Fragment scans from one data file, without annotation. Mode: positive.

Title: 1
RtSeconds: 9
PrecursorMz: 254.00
mz_array: [194.074, 195.042, 212.075, 220.061, 237.098]
intensity_array: [60, 100, 3, 3, 39]

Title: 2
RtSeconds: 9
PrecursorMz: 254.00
mz_array: [194.031, 195.003, 212.120, 220.006, 237.071]
intensity_array: [60, 100, 4, 3, 37]

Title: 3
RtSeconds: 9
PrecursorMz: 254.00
mz_array: [194.079, 195.021, 212.072, 220.042, 237.056]
intensity_array: [63, 100, 3, 3, 37]

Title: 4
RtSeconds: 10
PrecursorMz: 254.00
mz_array: [194.052, 195.026, 212.066, 220.051, 237.045]
intensity_array: [60, 100, 3, 3, 35]

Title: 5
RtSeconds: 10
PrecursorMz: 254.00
mz_array: [194.043, 195.017, 212.040, 220.014, 237.045]
intensity_array: [61, 100, 4, 4, 35]

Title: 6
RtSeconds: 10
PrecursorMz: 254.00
mz_array: [194.053, 194.998, 212.040, 220.020, 237.044]
intensity_array: [58, 100, 4, 4, 35]

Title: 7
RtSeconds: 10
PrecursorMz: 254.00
mz_array: [194.026, 194.994, 212.043, 219.992, 237.054]
intensity_array: [60, 100, 4, 4, 37]

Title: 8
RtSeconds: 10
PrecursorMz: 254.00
mz_array: [194.058, 195.022, 212.027, 220.038, 237.033]
intensity_array: [59, 100, 3, 3, 35]

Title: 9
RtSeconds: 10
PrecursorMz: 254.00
mz_array: [194.048, 195.017, 212.058, 220.050, 237.054]
intensity_array: [59, 100, 4, 4, 36]

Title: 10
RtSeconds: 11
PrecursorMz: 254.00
mz_array: [194.071, 195.142, 212.050, 220.039, 237.108]
intensity_array: [40, 100, 2, 2, 24]

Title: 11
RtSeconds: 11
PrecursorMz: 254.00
mz_array: [194.044, 195.001, 212.061, 220.011, 237.040]
intensity_array: [61, 100, 4, 4, 37]

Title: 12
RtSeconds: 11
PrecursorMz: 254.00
mz_array: [194.033, 194.973, 212.053, 220.007, 237.026]
intensity_array: [58, 100, 4, 4, 36]

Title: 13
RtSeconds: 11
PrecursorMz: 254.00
mz_array: [194.073, 195.009, 212.117, 220.036, 237.072]
intensity_array: [60, 100, 3, 3, 38]

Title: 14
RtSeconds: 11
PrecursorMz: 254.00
mz_array: [194.060, 195.017, 212.043, 220.030, 237.047]
intensity_array: [58, 100, 4, 4, 35]

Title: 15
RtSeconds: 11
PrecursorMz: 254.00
mz_array: [194.065, 195.027, 212.083, 220.058, 237.082]
intensity_array: [59, 100, 4, 3, 35]

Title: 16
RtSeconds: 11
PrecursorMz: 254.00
mz_array: [194.058, 195.031, 212.096, 220.014, 237.069]
intensity_array: [62, 100, 3, 4, 36]

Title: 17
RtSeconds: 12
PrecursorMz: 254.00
mz_array: [194.039, 195.003, 212.033, 219.988, 237.039]
intensity_array: [57, 100, 4, 3, 36]

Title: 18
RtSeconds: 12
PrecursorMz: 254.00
mz_array: [194.087, 195.033, 212.091, 220.037, 237.085]
intensity_array: [59, 100, 4, 3, 37]

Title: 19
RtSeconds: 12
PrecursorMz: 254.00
mz_array: [194.040, 195.014, 212.054, 220.012, 237.058]
intensity_array: [60, 100, 3, 4, 37]

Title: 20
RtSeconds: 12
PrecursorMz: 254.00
mz_array: [194.046, 194.981, 212.040, 220.037, 237.052]
intensity_array: [60, 100, 4, 4, 35]

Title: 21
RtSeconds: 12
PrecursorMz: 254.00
mz_array: [194.029, 194.989, 212.023, 219.974, 237.027]
intensity_array: [58, 100, 3, 3, 37]

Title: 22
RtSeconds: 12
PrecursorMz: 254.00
mz_array: [194.034, 195.009, 212.008, 220.043, 237.046]
intensity_array: [60, 100, 3, 4, 34]

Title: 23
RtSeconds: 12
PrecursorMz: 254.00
mz_array: [194.042, 194.975, 212.040, 220.004, 237.050]
intensity_array: [59, 100, 4, 3, 35]

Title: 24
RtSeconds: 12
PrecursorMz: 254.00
mz_array: [194.071, 194.995, 212.085, 220.054, 237.066]
intensity_array: [59, 100, 4, 4, 34]

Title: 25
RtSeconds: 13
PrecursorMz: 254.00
mz_array: [194.041, 195.002, 212.042, 220.003, 237.046]
intensity_array: [59, 100, 3, 3, 35]

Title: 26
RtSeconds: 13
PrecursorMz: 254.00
mz_array: [194.065, 195.021, 212.036, 220.031, 237.068]
intensity_array: [61, 100, 3, 4, 35]

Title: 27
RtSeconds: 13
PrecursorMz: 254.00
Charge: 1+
mz_array: [194.053, 195.022, 212.047, 220.001, 237.078]
intensity_array: [60, 100, 4, 3, 35]

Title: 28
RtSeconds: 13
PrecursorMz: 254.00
mz_array: [194.029, 194.981, 212.041, 219.981, 237.023]
intensity_array: [62, 100, 3, 3, 36]

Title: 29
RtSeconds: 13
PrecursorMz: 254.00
mz_array: [194.003, 194.980, 212.028, 220.012, 237.034]
intensity_array: [61, 100, 4, 3, 34]

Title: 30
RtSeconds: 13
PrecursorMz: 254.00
mz_array: [194.046, 194.993, 212.064, 220.003, 237.051]
intensity_array: [60, 100, 4, 4, 34]

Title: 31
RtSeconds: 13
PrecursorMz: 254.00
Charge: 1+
mz_array: [194.051, 194.991, 212.021, 220.087, 237.031]
intensity_array: [63, 100, 4, 3, 36]

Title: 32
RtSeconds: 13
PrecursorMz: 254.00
mz_array: [194.058, 195.027, 212.061, 220.047, 237.045]
intensity_array: [61, 100, 4, 3, 38]

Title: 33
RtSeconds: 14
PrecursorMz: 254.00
mz_array: [194.062, 195.017, 212.064, 220.047, 237.066]
intensity_array: [60, 100, 3, 4, 36]

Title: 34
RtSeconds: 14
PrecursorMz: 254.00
mz_array: [194.001, 194.974, 212.003, 219.964, 237.019]
intensity_array: [56, 100, 4, 3, 37]

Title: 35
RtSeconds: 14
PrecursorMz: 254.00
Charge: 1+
mz_array: [194.053, 195.008, 212.060, 220.045, 237.059]
intensity_array: [61, 100, 3, 4, 36]

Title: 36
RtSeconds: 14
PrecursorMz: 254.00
mz_array: [194.007, 194.975, 212.032, 219.970, 237.021]
intensity_array: [63, 100, 3, 4, 37]

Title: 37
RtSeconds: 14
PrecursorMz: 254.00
mz_array: [194.034, 195.004, 212.055, 220.023, 237.060]
intensity_array: [60, 100, 4, 3, 35]

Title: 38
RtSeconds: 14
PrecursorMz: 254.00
mz_array: [194.049, 195.024, 212.075, 220.025, 237.076]
intensity_array: [61, 100, 4, 3, 38]

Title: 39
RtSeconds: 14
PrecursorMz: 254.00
mz_array: [194.092, 195.037, 212.041, 220.038, 237.089]
intensity_array: [59, 100, 3, 4, 36]

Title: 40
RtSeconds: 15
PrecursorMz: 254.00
mz_array: [194.045, 195.027, 212.050, 220.013, 237.086]
intensity_array: [62, 100, 3, 4, 35]

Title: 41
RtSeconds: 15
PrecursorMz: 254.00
mz_array: [194.034, 194.988, 212.070, 220.014, 237.048]
intensity_array: [57, 100, 4, 4, 36]

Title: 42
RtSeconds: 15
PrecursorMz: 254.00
mz_array: [194.070, 195.048, 212.072, 220.081, 237.104]
intensity_array: [55, 100, 3, 3, 35]

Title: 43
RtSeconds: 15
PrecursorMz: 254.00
mz_array: [194.049, 194.981, 212.045, 220.009, 237.044]
intensity_array: [61, 100, 3, 4, 36]

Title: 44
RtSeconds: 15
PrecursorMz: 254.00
mz_array: [194.047, 195.014, 212.054, 220.024, 237.066]
intensity_array: [60, 100, 3, 3, 37]

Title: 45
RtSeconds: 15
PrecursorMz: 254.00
mz_array: [194.054, 195.006, 212.064, 220.002, 237.056]
intensity_array: [61, 100, 4, 3, 37]

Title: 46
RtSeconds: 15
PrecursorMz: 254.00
mz_array: [194.060, 195.037, 212.048, 220.039, 237.089]
intensity_array: [60, 100, 4, 4, 35]

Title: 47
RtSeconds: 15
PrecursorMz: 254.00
mz_array: [194.071, 195.015, 212.049, 220.011, 237.052]
intensity_array: [58, 100, 4, 4, 36]

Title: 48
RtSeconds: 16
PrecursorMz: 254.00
mz_array: [194.036, 194.990, 212.028, 220.056, 237.053]
intensity_array: [58, 100, 4, 3, 35]

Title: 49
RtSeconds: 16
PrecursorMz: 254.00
mz_array: [194.055, 195.014, 212.041, 220.019, 237.041]
intensity_array: [62, 100, 4, 3, 35]

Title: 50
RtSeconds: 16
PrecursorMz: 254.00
mz_array: [194.057, 195.022, 212.060, 220.009, 237.079]
intensity_array: [63, 100, 4, 3, 38]

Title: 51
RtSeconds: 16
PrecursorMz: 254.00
mz_array: [194.049, 195.001, 212.042, 220.021, 237.038]
intensity_array: [60, 100, 4, 4, 35]

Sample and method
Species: Xenorhabdus nematophila
MS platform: LTQ Velos
Study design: Siderophores (desferrioxamines) were collected from Xenorhabdus nematophila and analysed by LC-MS/MS for molecular networking. The runs appear to be HPLC fractions of culture extracts, with no defined treatment groups.
Method: LTQ Velos LC-MS/MS
Project: desferrioxamine Xenorhabdus
Keywords: Xenorhabdus, Siderorophore, Desferrioxamine
